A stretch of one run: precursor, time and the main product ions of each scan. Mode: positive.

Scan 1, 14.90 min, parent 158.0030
78.9972:11, 97.0076:44, 106.9919:48, 125.0024:100

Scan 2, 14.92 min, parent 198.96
78.9972:4, 97.0077:20, 106.9920:39, 125.0026:100, 158.0031:44, 176.0135:30, 188.9732:7

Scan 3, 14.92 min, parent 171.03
78.9973:8, 89.0711:3, 97.0077:73, 120.0237:43, 130.0081:56, 148.0186:100

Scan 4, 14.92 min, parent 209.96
78.9973:5, 97.0077:36, 120.0238:21, 130.0081:61, 148.0187:100, 176.9810:7, 186.9654:26, 186.9774:5, 204.9745:3

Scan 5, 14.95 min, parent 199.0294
97.0077:18, 106.9920:40, 125.0026:100, 158.0030:44, 176.0135:30, 188.9731:6

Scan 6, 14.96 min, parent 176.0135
78.9972:5, 97.0076:26, 106.9919:39, 125.0025:100, 148.0185:4, 158.0030:24, 176.0134:16

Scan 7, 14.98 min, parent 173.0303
99.0033:11, 122.0193:63, 132.0036:21, 149.9406:4, 150.0143:100

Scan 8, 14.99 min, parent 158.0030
78.9972:11, 97.0076:46, 106.9919:49, 125.0024:100

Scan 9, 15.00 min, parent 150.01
97.0077:8, 99.0033:31, 122.0193:100, 132.0036:20

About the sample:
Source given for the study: Pseudonitzschia
Acquired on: Q-Exactive
This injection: material: coastal seawater dissolved organic matter; extract: unfiltered; setting: coastal seawater site
Title: Pseudonitzschia Metabolomes
Tags: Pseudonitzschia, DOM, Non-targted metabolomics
